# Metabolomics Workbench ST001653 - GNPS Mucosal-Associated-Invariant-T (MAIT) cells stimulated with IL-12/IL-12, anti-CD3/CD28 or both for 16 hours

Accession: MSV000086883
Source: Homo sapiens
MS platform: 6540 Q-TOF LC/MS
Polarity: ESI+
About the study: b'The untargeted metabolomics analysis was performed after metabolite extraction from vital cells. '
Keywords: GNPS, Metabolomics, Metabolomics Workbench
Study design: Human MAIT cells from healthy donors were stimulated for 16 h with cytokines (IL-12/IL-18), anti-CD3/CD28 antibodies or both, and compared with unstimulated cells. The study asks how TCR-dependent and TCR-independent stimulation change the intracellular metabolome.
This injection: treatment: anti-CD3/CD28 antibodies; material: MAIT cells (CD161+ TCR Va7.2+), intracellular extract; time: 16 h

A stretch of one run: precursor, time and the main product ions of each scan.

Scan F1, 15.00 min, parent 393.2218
74.060,21
91.072,19
124.110,11
125.059,23
160.989,16
194.934,19
215.069,16
216.144,22
225.128,11
251.163,16
256.861,31
310.134,16
319.158,45
320.202,13
334.279,10
340.140,24
345.204,23
349.052,21
349.161,9
361.194,42
376.218,32
393.221,100

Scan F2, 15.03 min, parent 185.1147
60.938,74
60.971,4
62.929,13
82.011,13
85.947,49
85.972,9
85.983,5
86.012,1
96.961,38
98.961,100
99.968,27
100.964,24
101.944,5
101.965,10
103.004,3
104.890,23
114.973,8
130.159,87
130.941,2
131.163,29
168.138,16

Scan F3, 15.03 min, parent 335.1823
79.054,3
95.083,16
97.064,40
97.088,6
97.116,3
115.006,58
115.047,3
115.062,2
136.120,29
179.857,22
201.122,18
202.219,5
217.121,21
218.891,49
224.038,10
234.144,10
235.914,18
260.882,13
268.068,22
293.799,14
305.167,25
335.181,100

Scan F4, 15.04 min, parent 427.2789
67.053,42
85.048,31
90.975,34
107.967,41
123.117,41
140.141,43
143.069,16
156.136,14
207.099,17
225.106,19
226.080,18
234.157,21
240.124,13
258.167,59
292.884,27
300.191,13
311.177,15
339.174,40
360.175,28
380.279,22
409.197,13
427.278,100

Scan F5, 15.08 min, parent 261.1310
80.948,10
81.069,10
81.087,2
83.084,11
84.079,9
110.081,4
136.058,2
146.069,5
182.151,11
182.196,1
188.903,7
188.932,1
204.111,12
204.170,1
208.082,1
214.214,7
216.879,1
223.062,7
224.243,1
261.130,100

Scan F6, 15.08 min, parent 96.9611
80.048,83
80.069,10
80.084,5
80.112,3
81.937,100
81.977,7

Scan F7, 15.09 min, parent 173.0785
67.964,9
84.959,33
84.983,4
85.942,21
86.950,61
86.967,9
86.983,3
88.074,39
96.961,79
96.996,4
98.095,85
100.932,100
101.941,28
102.009,59
102.060,4
124.973,6
130.937,27
146.084,50
147.083,27
157.057,57
157.081,9
159.104,47

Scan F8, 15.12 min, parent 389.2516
108.088,10
108.124,1
108.148,1
130.162,1
131.054,1
137.055,9
185.893,3
211.187,7
211.214,1
223.093,4
230.115,1
257.098,1
287.202,1
325.815,2
333.136,7
350.906,3
351.080,3
360.105,8
360.919,2
373.202,7
374.218,1
389.250,100

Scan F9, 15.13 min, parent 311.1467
123.043,89
135.081,37
170.994,28
181.082,100
185.987,7
208.006,5
234.111,6
302.336,19

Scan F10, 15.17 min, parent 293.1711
74.061,62
74.088,8
74.109,4
84.079,56
84.114,6
90.980,15
109.027,8
115.984,2
119.088,22
170.906,45
181.121,5
204.893,13
217.098,8
224.784,5
234.814,4
249.178,24
293.169,100

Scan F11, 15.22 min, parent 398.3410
64.976,12
80.947,21
90.977,11
98.093,7
111.982,7
123.117,19
136.051,17
163.110,11
171.061,4
180.023,6
194.931,7
214.902,12
227.138,7
245.132,8
251.124,7
285.131,8
304.842,5
314.284,9
321.301,11
356.941,9
368.140,13
398.341,100

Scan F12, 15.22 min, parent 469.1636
66.007,27
89.061,29
123.042,7
133.086,12
184.981,12
197.975,15
230.199,4
258.170,14
267.153,10
282.823,12
293.134,12
337.155,13
340.840,7
363.407,4
365.262,4
390.951,4
392.894,5
397.299,4
412.840,20
451.165,3
459.816,5
469.166,100

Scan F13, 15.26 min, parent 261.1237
64.926,6
88.077,100
88.106,6
93.940,7
103.073,52
134.025,34
155.039,92
155.101,6
189.074,13
197.852,6
202.107,23
211.944,26
211.958,11
214.218,78
214.255,10
214.274,12

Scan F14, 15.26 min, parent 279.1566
80.945,94
80.972,7
92.948,34
163.070,42
163.096,14
171.115,100
171.858,46
205.086,46
221.114,56
221.153,4
235.130,35
239.061,57
250.936,40
261.146,49
263.160,31

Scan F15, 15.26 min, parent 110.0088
68.950,47
68.975,6
74.983,12
78.993,25
91.052,100
91.094,5
94.997,78
95.022,8

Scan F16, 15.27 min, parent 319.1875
80.003,4
81.058,2
90.975,37
91.016,1
91.052,27
91.074,7
121.100,34
121.150,2
121.162,1
219.108,4
221.076,21
233.112,21
234.073,11
261.836,2
288.019,3
301.169,2
319.185,100

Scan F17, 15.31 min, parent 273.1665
88.074,67
88.093,11
96.089,59
111.012,37
112.993,80
113.025,28
113.085,7
130.966,100
183.065,96
183.109,12
183.121,5
202.979,15
273.164,99

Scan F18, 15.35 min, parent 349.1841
68.994,3
74.932,1
81.070,18
91.089,3
122.072,19
123.968,19
145.047,11
147.050,3
205.017,9
214.917,11
222.911,19
237.273,7
249.923,3
291.152,3
303.159,23
303.238,1
317.173,23
335.087,4
349.187,100

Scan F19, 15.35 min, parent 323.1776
84.867,8
86.096,11
125.095,34
137.092,29
163.107,22
177.088,16
180.903,26
189.043,26
189.059,15
202.201,3
210.110,32
213.044,7
221.112,9
225.106,21
226.217,31
233.164,31
264.011,9
293.174,10
306.013,8
306.798,22
307.152,27
323.181,100

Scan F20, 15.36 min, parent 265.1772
78.989,16
81.069,37
84.957,18
107.083,31
107.105,3
165.115,100
165.168,3
193.961,16
207.132,97
207.204,5
219.248,6
247.171,49

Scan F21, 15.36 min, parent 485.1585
82.945,94
85.026,77
109.099,86
123.116,47
125.056,100
125.114,63
215.908,45
220.896,23
286.165,26
300.178,80
340.157,31
350.892,84
353.950,29
355.855,24
357.225,47
383.812,53
385.811,58
396.905,27
424.036,41
436.332,23
441.749,21
467.233,34

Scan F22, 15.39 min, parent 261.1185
68.099,10
74.059,82
81.069,79
113.906,99
136.059,100
207.906,13
230.235,54
234.900,17

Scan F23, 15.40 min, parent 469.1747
129.988,66
134.999,45
159.062,61
170.047,69
171.075,100
178.069,30
219.070,48
220.104,55
309.131,31
309.166,29
309.850,37
337.141,27
339.138,35
353.198,48
366.054,99
383.842,32
391.820,38
393.213,32
398.022,71
421.119,53
423.180,34
452.173,39

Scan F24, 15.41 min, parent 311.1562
83.001,96
83.028,13
84.958,6
96.091,58
100.075,72
106.878,15
123.039,74
123.077,4
125.035,73
129.089,73
163.037,82
164.932,72
165.083,50
165.137,5
170.946,73
176.964,11
178.067,22
179.104,100
179.159,6
195.101,47
198.891,55
302.226,10

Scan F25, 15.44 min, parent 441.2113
85.064,24
89.060,21
90.976,11
95.048,35
97.064,27
102.090,12
119.085,34
182.981,12
183.943,9
189.042,15
207.093,21
253.139,15
257.071,8
262.864,25
291.817,11
336.799,9
346.881,9
369.144,21
385.238,11
397.015,17
418.982,12
441.208,100

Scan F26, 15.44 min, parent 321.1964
65.018,7
70.063,90
76.081,19
82.074,29
95.085,93
110.024,87
110.073,6
209.162,11
233.070,100
233.128,5
234.895,27
235.129,13
237.102,23
249.145,42
261.119,29
263.159,94
265.099,38
266.179,11
271.075,62
276.222,12
305.696,15
306.209,52

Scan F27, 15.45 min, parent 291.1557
80.946,20
159.032,53
160.134,61
179.106,7
184.217,4
201.077,100
201.128,9
247.169,68
247.253,3
256.867,5
266.816,20
275.158,12

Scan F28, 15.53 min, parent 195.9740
83.087,42
83.114,6
92.049,47
92.088,2
92.102,3
94.965,36
101.931,83
101.989,1
119.943,36
120.044,11
122.969,16
129.996,100
130.045,4
130.077,3
132.013,74
132.057,3
132.994,58
148.004,38
175.997,35
177.998,20
178.055,1
195.971,100

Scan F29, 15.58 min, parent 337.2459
71.086,8
84.960,99
85.063,8
123.041,22
126.053,68
135.043,15
160.992,33
175.007,17
177.019,17
212.200,68
234.183,39
235.188,16
250.018,23
252.035,59
253.978,8
279.242,100
279.889,5
298.034,10
305.169,10
320.155,14
320.218,11
337.247,30

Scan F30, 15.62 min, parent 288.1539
90.975,100
91.010,4
91.040,1
119.085,16
119.109,2
119.925,30
119.974,1
167.001,20
169.063,1
178.921,4
215.085,10
253.137,27
253.890,23
253.933,2
256.071,4
259.112,7
273.143,6
282.721,2
282.988,7
288.157,40
